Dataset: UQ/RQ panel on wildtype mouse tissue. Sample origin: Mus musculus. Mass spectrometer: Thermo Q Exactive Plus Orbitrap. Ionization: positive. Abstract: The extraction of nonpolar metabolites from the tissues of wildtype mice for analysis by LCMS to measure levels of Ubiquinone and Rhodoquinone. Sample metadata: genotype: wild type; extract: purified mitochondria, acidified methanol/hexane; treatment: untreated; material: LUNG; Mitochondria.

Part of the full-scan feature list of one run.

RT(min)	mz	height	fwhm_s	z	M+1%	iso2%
8.34	790.585	1.6e4	23	-	-	-
8.34	749.551	1.5e4	2	-	-	-
8.34	788.609	2.1e4	1	-	-	-
8.34	744.582	1.8e4	5	-	-	-
8.34	907.846	1.7e4	5	-	-	-
8.34	746.559	1.6e4	5	-	-	-
8.35	762.561	1.8e4	22	-	-	-
8.35	614.486	3.2e4	1	-	-	-
8.35	730.555	2.1e4	3	-	-	-
8.35	907.671	1.6e4	1	-	-	-
8.35	788.616	2.2e4	2	1	58	-
8.35	792.590	2.2e4	5	-	-	-
8.35	649.440	1.9e4	3	-	-	-
8.35	700.552	1.6e4	3	-	-	-
8.35	868.691	1.9e4	2	-	-	-
8.35	673.533	1.8e4	15	-	-	-
8.35	717.554	1.5e4	2	-	-	-
8.35	832.633	1.4e4	2	-	-	-
8.36	686.545	2.2e4	4	-	-	-
8.36	707.489	1.5e4	10	-	-	-
8.36	892.692	1.4e4	1	-	-	-
8.36	643.526	1.5e4	2	-	-	-
8.36	633.460	1.4e4	9	-	-	-
8.37	732.556	2.7e4	42	-	-	-
8.37	793.594	2.4e4	4	-	-	-
8.37	892.685	1.7e4	1	-	-	-
8.37	858.669	1.6e4	12	-	-	-
8.37	995.759	1.6e4	13	-	-	-
8.37	601.470	2.1e4	10	-	-	-
8.37	977.784	1.8e4	5	-	-	-
8.37	775.578	1.5e4	1	-	-	-
8.37	614.483	2.6e4	1	-	-	-
8.37	917.703	2.5e4	12	1	60	-
8.37	924.763	2.4e4	13	-	-	-
8.37	686.533	2.3e4	3	-	-	-
8.37	957.275	1.7e4	13	-	-	-
8.37	880.609	1.6e4	1	-	-	-
8.38	932.866	4.8e4	16	-	-	-
8.38	994.766	2.4e4	14	-	-	-
8.38	673.532	2.2e4	1	-	-	-
8.38	961.827	1.4e4	2	-	-	-
8.38	727.464	1.9e4	18	1	38	-
8.38	883.792	1.6e4	1	-	-	-
8.38	945.727	1.4e4	11	-	-	-
8.38	638.614	3.1e4	13	-	-	-
8.38	659.518	1.6e4	3	-	-	-
8.38	717.555	1.5e4	6	-	-	-
8.39	635.463	3.1e4	98	-	-	-
8.39	753.513	2.5e4	25	-	-	-
8.39	915.706	1.4e4	3	-	-	-
8.39	677.474	1.9e4	5	-	-	-
8.39	791.552	1.7e4	2	-	-	-
8.39	933.690	1.6e4	10	-	-	-
8.39	907.842	1.9e4	1	-	-	-
8.39	686.418	3.4e4	4	-	-	-
8.39	792.582	2.0e4	4	-	-	-
8.39	913.714	1.9e4	7	-	-	-
8.39	907.643	1.7e4	3	-	-	-
8.40	817.450	2.7e4	14	-	-	-
8.40	933.872	2.4e4	17	-	-	-
8.40	645.506	2.3e4	34	-	-	-
8.40	738.541	1.7e4	10	-	-	-
8.40	777.579	1.7e4	9	-	-	-
8.40	761.580	1.6e4	7	-	-	-
8.40	639.608	1.4e4	3	-	-	-
8.40	642.512	3.0e4	189	-	-	-
8.40	700.559	1.8e4	5	-	-	-
8.40	953.781	2.3e4	4	1	58	-
8.40	863.618	1.9e4	13	-	-	-
8.40	793.596	1.7e4	1	-	-	-
8.40	832.640	1.7e4	4	-	-	-
8.40	673.540	1.5e4	1	-	-	-
8.41	685.410	6.3e4	2	-	-	-
8.41	661.503	2.3e4	12	-	-	-
8.41	673.532	1.7e4	1	-	-	-
8.41	619.434	1.5e4	3	-	-	-
8.41	886.699	1.4e4	5	-	-	-
8.42	751.526	1.7e4	3	-	-	-
8.42	854.574	1.7e4	2	-	-	-
8.42	721.493	1.5e4	2	-	-	-
8.42	639.616	1.4e4	2	-	-	-
8.42	968.754	2.7e4	19	-	-	-
8.42	854.587	1.4e4	9	-	-	-
8.42	883.800	2.8e4	3	-	-	-
8.42	705.511	1.9e4	14	-	-	-
8.42	881.772	1.4e4	9	-	-	-
8.42	792.594	1.9e4	2	-	-	-
8.42	648.470	1.4e4	5	-	-	-
8.42	775.587	1.4e4	1	-	-	-
8.43	605.541	2.9e4	6	-	-	-
8.43	900.769	2.5e4	1	-	-	-
8.43	892.684	1.6e4	2	-	-	-
8.43	872.739	1.5e4	11	-	-	-
8.43	693.457	1.5e4	1	-	-	-
8.43	928.768	2.9e4	11	-	-	-
8.43	969.748	2.6e4	18	-	-	-
8.43	879.605	1.9e4	3	-	-	-
8.43	677.484	1.6e4	3	-	-	-
8.43	643.515	1.6e4	2	-	-	-
8.44	967.750	3.6e4	15	-	-	-
8.44	907.871	2.5e4	18	-	-	-
8.44	614.486	3.2e4	5	-	-	-
8.44	777.584	1.5e4	2	-	-	-
8.44	748.557	2.3e4	3	-	-	-
8.44	970.748	1.6e4	10	-	-	-
8.44	901.750	1.6e4	3	-	-	-
8.44	836.575	1.5e4	2	-	-	-
8.45	689.530	1.9e4	8	-	-	-
8.45	792.579	2.1e4	2	-	-	-
8.45	677.475	1.7e4	7	-	-	-
8.45	751.540	1.5e4	1	-	-	-
8.45	858.668	1.5e4	4	-	-	-
8.45	682.486	2.2e4	16	-	-	-
8.45	673.538	1.5e4	2	-	-	-
8.45	724.516	1.4e4	2	-	-	-
8.46	751.522	1.6e4	2	-	-	-
8.46	674.506	1.5e4	4	-	-	-
8.46	835.574	2.6e4	13	1	49	-
8.46	917.707	2.5e4	3	-	-	-
8.46	891.687	2.1e4	5	-	-	-
8.46	907.645	2.0e4	2	-	-	-
8.46	774.449	1.8e4	5	-	-	-
8.46	655.381	1.6e4	28	-	-	-
8.46	690.525	2.1e4	7	-	-	-
8.46	943.718	1.7e4	2	-	-	-
8.46	647.460	1.4e4	6	-	-	-
8.46	700.554	1.4e4	3	-	-	-
8.47	686.420	3.3e4	5	-	-	-
8.47	605.540	3.2e4	12	-	-	-
8.47	953.783	1.8e4	4	-	-	-
8.47	907.660	1.8e4	1	-	-	-
8.47	619.423	1.5e4	1	-	-	-
8.47	880.600	1.5e4	2	-	-	-
8.47	669.425	2.4e4	8	-	-	-
8.47	777.589	1.5e4	1	-	-	-
8.47	793.602	1.8e4	3	-	-	-
8.47	918.705	1.7e4	10	-	-	-
8.47	730.423	2.3e4	10	-	-	-
8.47	633.639	1.6e4	12	-	-	-
8.47	937.717	1.4e4	1	1	93	-
8.48	749.553	1.9e4	3	-	-	-
8.48	673.540	1.6e4	1	-	-	-
8.48	622.436	1.4e4	10	-	-	-
8.48	643.521	1.9e4	13	-	-	-
8.49	721.499	1.6e4	9	-	-	-
8.49	790.586	1.6e4	21	-	-	-
8.49	693.472	1.5e4	4	-	-	-
8.49	686.433	2.5e4	1	-	-	-
8.49	885.795	1.5e4	1	-	-	-
8.50	871.728	2.1e4	3	-	-	-
8.50	727.460	1.8e4	2	-	-	-
8.50	907.652	1.8e4	2	-	-	-
8.50	659.513	1.7e4	8	-	-	-
8.50	731.491	1.5e4	7	-	-	-
8.50	619.428	1.4e4	2	-	-	-
8.50	792.586	2.1e4	4	-	-	-
8.50	832.638	1.7e4	10	-	-	-
8.50	629.505	1.6e4	2	-	-	-
8.50	793.573	1.6e4	1	-	-	-
8.50	751.525	1.5e4	2	-	-	-
8.50	952.777	2.0e4	2	-	-	-
8.50	673.530	1.8e4	6	-	-	-
8.51	748.551	2.3e4	13	-	-	-
8.51	880.613	1.4e4	1	-	-	-
8.51	744.581	1.8e4	14	-	-	-
8.51	901.767	2.0e4	1	-	-	-
8.51	835.583	1.8e4	1	-	-	-
8.51	793.596	1.6e4	4	-	-	-
8.51	701.409	3.3e4	17	-	-	-
8.51	943.716	1.8e4	2	-	-	-
8.51	656.528	1.8e4	9	-	-	-
8.51	700.558	1.7e4	19	-	-	-
8.51	730.416	1.6e4	1	-	-	-
8.51	863.624	1.5e4	4	-	-	-
8.51	858.669	1.4e4	14	-	-	-
8.52	621.444	3.8e4	93	-	-	-
8.52	638.611	2.8e4	2	-	-	-
8.52	702.535	2.4e4	26	-	-	-
8.52	952.787	1.9e4	5	-	-	-
8.52	814.644	1.6e4	8	-	-	-
8.52	937.712	1.5e4	3	-	-	-
8.52	767.531	2.1e4	42	-	-	-
8.52	605.416	1.8e4	8	-	-	-
8.52	629.502	1.8e4	3	-	-	-
8.53	788.611	2.3e4	14	-	-	-
8.53	791.555	1.8e4	11	-	-	-
8.53	881.788	1.6e4	3	-	-	-
8.53	693.459	1.6e4	3	-	-	-
8.53	777.579	1.5e4	7	-	-	-
8.54	710.515	1.6e4	1	-	-	-
8.54	901.756	2.8e4	5	-	-	-
8.54	868.703	1.6e4	4	-	-	-
8.54	876.803	1.4e4	2	-	-	-
8.55	773.446	2.5e4	1	-	-	-
8.55	944.727	1.4e4	4	-	-	-
8.55	733.554	1.5e4	7	-	-	-
8.55	880.837	2.0e4	4	-	-	-
8.55	601.468	1.8e4	5	-	-	-
8.56	879.822	5.8e4	8	-	-	-
8.56	686.423	3.3e4	10	-	-	-
